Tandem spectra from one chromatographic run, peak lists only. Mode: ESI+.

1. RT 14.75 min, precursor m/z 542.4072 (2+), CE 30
834.608 53
776.565 48
542.414 60
533.895 42
525.383 50
524.503 120
465.340 43
349.257 75
291.215 117
270.279 50
233.175 287
204.154 65
175.133 469
157.122 47
133.086 67
118.094 51
117.091 999
115.075 203
108.086 54
103.075 44
101.096 66
101.060 199
99.081 79
97.425 62
89.060 138
87.044 199
81.070 52

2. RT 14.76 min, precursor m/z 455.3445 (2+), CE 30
694.456 83
637.418 93
636.415 238
619.390 79
579.376 63
578.374 202
561.347 127
177.112 175
141.164 142
133.086 528
131.070 46
117.091 236
103.075 45
102.067 59
99.117 99
97.427 74
90.063 58
89.060 999
87.044 260
85.101 826
73.029 48
71.086 835
69.070 59
68.276 62
68.272 69

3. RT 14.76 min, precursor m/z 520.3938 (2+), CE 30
848.624 47
790.588 67
732.547 74
465.339 47
407.298 63
349.259 85
291.217 122
262.195 69
251.186 43
233.175 408
204.153 92
176.136 43
175.133 500
157.123 65
137.106 42
133.086 61
117.091 999
115.075 259
108.085 94
101.096 93
101.060 91
100.112 57
99.080 116
97.426 119
89.060 58
87.044 255

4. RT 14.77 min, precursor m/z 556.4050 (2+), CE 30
773.461 60
560.675 57
543.573 52
539.410 108
398.177 56
368.241 51
362.699 56
341.216 100
323.204 53
318.624 57
309.687 51
305.193 53
298.206 87
291.215 102
247.155 57
233.175 397
189.111 185
177.113 122
175.133 454
171.101 146
157.122 132
141.163 67
133.086 214
131.070 711
117.091 999
115.075 677
108.085 110
103.075 129
101.096 108
101.060 236
99.080 153
97.424 53
97.065 52
89.060 396
87.044 433
85.101 201

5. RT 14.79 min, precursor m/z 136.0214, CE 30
136.021 606
125.450 153
97.424 999
65.610 140
62.502 128

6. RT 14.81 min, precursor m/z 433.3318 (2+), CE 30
592.389 191
534.346 157
385.047 130
180.796 109
177.113 125
173.890 110
163.942 108
159.143 105
133.086 485
117.091 158
109.271 120
101.060 214
97.425 463
91.844 107
89.060 999
87.044 241
85.106 135
85.101 967
79.558 146
73.065 115
73.029 118
71.086 719
68.187 907

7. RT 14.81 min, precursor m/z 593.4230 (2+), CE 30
908.653 41
593.427 46
570.326 55
291.215 46
237.075 44
233.175 119
203.127 43
195.123 58
193.049 45
177.112 44
175.132 190
157.122 62
133.085 118
131.070 65
117.091 335
115.075 168
110.036 42
101.060 178
99.080 71
97.424 105
89.059 154
87.044 999

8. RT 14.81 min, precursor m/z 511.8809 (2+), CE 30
495.390 95
407.299 54
349.257 79
327.200 51
309.227 62
291.216 120
233.174 339
204.153 60
175.133 559
157.122 92
137.106 47
133.086 129
117.091 999
115.075 290
108.085 130
101.096 93
101.060 160
99.080 110
97.064 43
89.060 171
87.044 354
85.101 172
71.086 155

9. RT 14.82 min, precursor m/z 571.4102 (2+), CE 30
864.621 40
554.432 56
237.076 93
233.174 57
203.127 52
175.133 70
157.122 42
133.086 155
117.091 253
115.075 142
101.060 60
99.080 46
97.422 75
89.060 157
87.044 999
85.101 126

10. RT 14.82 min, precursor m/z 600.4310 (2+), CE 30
892.612 42
407.301 50
349.257 54
291.218 107
283.262 62
262.196 56
233.174 257
193.050 40
177.112 44
175.133 528
159.138 47
157.122 123
133.086 290
131.070 133
117.091 999
117.054 53
115.075 563
110.036 81
103.075 40
103.039 211
101.096 99
101.060 157
99.080 151
97.423 60
97.065 151
89.060 313
87.044 549
85.101 144

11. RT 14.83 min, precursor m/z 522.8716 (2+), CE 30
854.589 134
853.584 325
796.549 283
795.541 650
738.504 202
737.500 579
680.465 160
679.459 441
621.420 119
563.378 120
505.334 122
447.293 176
389.252 165
387.233 73
331.208 94
313.200 104
302.206 88
291.216 130
273.187 121
244.164 92
233.174 267
215.145 160
186.626 73
186.124 435
176.136 81
175.133 495
157.123 69
157.103 100
133.086 99
117.091 999
115.075 217
101.059 78
99.080 78
87.044 109
85.101 90
81.031 367

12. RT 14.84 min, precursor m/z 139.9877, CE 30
116.972 999
88.067 318
82.056 356
61.909 334

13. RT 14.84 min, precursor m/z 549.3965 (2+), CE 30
233.174 61
203.127 81
175.133 99
117.091 193
115.075 103
99.080 58
97.426 88
89.060 80
87.044 999

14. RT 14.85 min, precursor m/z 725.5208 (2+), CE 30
1143.793 54
1142.805 102
1085.755 69
1084.765 114
1026.711 108
968.660 90
910.621 81
852.583 89
794.540 57
725.516 166
681.469 120
385.092 51
371.228 56
349.257 53
325.127 59
291.216 88
281.102 97
237.075 105
233.175 284
206.559 57
206.056 124
193.049 235
184.044 66
177.112 120
175.133 470
157.122 132
149.023 105
133.086 417
131.070 76
119.085 619
117.091 999
115.075 444
110.036 199
103.039 55
101.096 49
101.060 167

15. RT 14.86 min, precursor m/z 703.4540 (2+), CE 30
1099.770 15
1098.761 30
1041.725 14
1040.733 44
983.682 18
982.685 35
924.639 30
866.608 19
808.562 13
703.452 999
385.243 15
385.090 13
327.200 18
291.215 26
281.101 21
237.076 14
233.175 89
206.057 29
193.049 47
184.073 28
177.112 42
175.133 169
157.122 42
149.023 20
133.086 100
131.070 15
118.094 15
117.091 297
115.075 142
110.036 47
103.039 18
101.096 21
101.060 45
99.080 35
97.427 13
97.064 25

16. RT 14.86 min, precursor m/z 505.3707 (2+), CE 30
818.582 45
761.542 45
760.531 94
702.499 60
291.216 62
290.663 40
233.174 159
176.136 46
175.133 345
157.122 42
117.091 555
115.075 177
102.063 63
101.096 79
101.060 999
99.080 73
97.427 107
89.060 76
87.044 773
81.070 46
71.086 48

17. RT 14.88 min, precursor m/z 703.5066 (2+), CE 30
1098.771 89
1041.722 79
1040.726 133
983.684 54
982.689 105
925.635 46
924.645 107
866.599 64
808.555 65
750.515 48
327.201 79
302.078 54
291.216 98
281.101 61
237.075 67
233.174 278
221.138 56
206.057 71
193.050 146
184.074 93
177.112 122
175.133 584
159.137 51
157.122 109
149.023 60
133.086 355
131.070 68
118.094 62
117.091 999
115.075 415
110.036 134
103.038 66
101.059 142
99.080 108
97.424 105
97.065 88

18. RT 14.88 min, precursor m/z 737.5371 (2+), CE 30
815.468 54
395.263 86
385.093 54
369.156 58
349.257 75
337.220 53
325.128 66
291.217 124
284.705 90
281.102 105
262.196 86
261.704 73
261.167 57
255.685 76
237.075 223
233.174 487
221.138 124
206.559 67
206.057 188
203.128 65
193.049 324
184.044 64
177.112 202
176.136 106
175.133 682
166.128 54
159.138 143
157.122 343
149.023 166
133.086 566
118.094 67
117.091 999
115.075 732
110.538 56
110.036 348
103.039 68

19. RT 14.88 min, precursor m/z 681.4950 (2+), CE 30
1054.743 43
233.175 81
175.133 167
133.086 68
119.085 999
117.091 279
115.075 115
101.059 51

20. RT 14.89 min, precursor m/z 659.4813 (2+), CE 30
1068.747 70
1010.719 117
953.674 51
952.677 109
894.628 77
836.590 58
349.258 57
297.190 42
291.216 96
239.148 44
237.076 52
233.175 236
212.667 43
193.049 65
177.111 88
175.133 547
159.138 63
157.122 92
133.086 267
131.070 65
118.094 48
117.091 999
115.075 378
110.036 55
103.039 41
101.096 72
101.060 229
99.080 130
97.427 85
97.420 58
97.065 67

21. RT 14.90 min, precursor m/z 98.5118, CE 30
93.516 330
93.167 328
92.904 291
86.655 357
69.115 999
57.935 522
54.286 311

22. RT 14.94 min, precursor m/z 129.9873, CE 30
128.395 133
112.090 144
97.426 484
97.420 174
89.019 132
72.583 112
68.263 999
64.850 108
55.647 120
51.599 120

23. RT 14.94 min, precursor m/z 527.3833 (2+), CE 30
510.409 40
233.176 43
203.127 66
175.132 106
133.086 72
117.091 198
115.075 122
101.059 51
97.425 103
97.065 41
89.060 104
88.047 41
87.044 999
85.101 92

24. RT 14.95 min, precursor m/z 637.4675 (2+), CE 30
1024.741 96
967.690 51
966.695 133
909.644 60
908.650 111
851.609 49
850.606 75
792.565 97
637.468 119
629.453 40
407.300 70
349.258 58
291.216 113
253.164 46
241.688 61
233.175 306
195.122 41
193.050 53
177.112 59
175.133 506
159.138 45
157.123 88
133.086 167
117.091 999
115.075 373
110.036 56
101.096 56
101.060 199
99.080 108
97.064 51
89.060 229

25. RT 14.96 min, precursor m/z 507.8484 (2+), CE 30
823.534 87
795.544 94
766.498 58
765.498 135
738.505 44
737.499 99
708.458 52
707.452 97
679.458 84
649.415 55
621.411 57
591.370 48
505.334 55
447.289 52
417.245 52
389.250 80
313.198 44
291.216 61
273.188 51
258.163 71
233.174 62
229.142 68
215.145 90
203.128 61
200.121 156
186.124 187
175.133 151
157.122 45
157.103 59
117.091 315
115.075 152
101.096 43
97.065 53
88.047 62
87.044 999
81.031 250

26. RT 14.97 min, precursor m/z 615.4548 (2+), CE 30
980.700 81
922.661 89
864.621 115
806.576 55
606.933 40
291.216 102
233.174 220
191.128 41
175.133 410
173.116 46
157.122 78
133.086 148
118.094 44
117.091 999
115.075 373
101.096 61
101.059 145
99.080 88
97.424 77
97.064 72
89.060 203
87.044 219

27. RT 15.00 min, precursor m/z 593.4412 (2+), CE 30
937.689 45
936.665 59
879.639 41
878.639 102
820.594 67
762.565 42
407.301 62
349.257 65
291.217 108
233.175 265
193.049 45
176.137 48
175.133 469
157.122 62
133.085 52
131.070 50
118.094 75
117.091 999
115.075 350
101.096 49
101.060 232
99.080 92
97.065 43
89.060 175
87.044 226

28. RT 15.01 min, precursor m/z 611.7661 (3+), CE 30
930.528 123
928.614 152
903.575 134
812.517 240
763.527 172
754.477 282
679.413 135
469.762 129
388.548 108
325.130 151
291.217 165
237.163 115
237.075 276
233.174 507
231.496 104
221.139 135
214.369 97
206.056 115
193.049 249
177.112 410
175.132 842
173.117 113
157.122 305
156.517 97
149.022 130
133.086 999
131.070 116

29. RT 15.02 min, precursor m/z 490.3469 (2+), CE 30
279.179 49
203.127 73
175.133 91
157.122 52
117.091 124
115.075 104
101.096 47
87.044 999
68.312 120

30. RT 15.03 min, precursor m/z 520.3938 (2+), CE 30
732.548 53
503.870 62
503.369 120
465.339 58
425.312 58
407.300 140
367.270 71
349.259 134
320.239 60
291.719 51
291.217 277
270.708 57
262.195 252
251.185 66
234.178 51
233.676 63
233.175 663
212.667 58
204.154 221
176.135 64
175.133 832
166.127 49
159.138 66
157.122 170
137.106 159
118.094 68
117.091 999
116.078 55
115.075 634
108.086 287
101.096 199
99.080 259
97.424 93
97.065 116
87.044 552
81.070 56

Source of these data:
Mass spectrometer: Thermo Scientific Q Exactive Plus
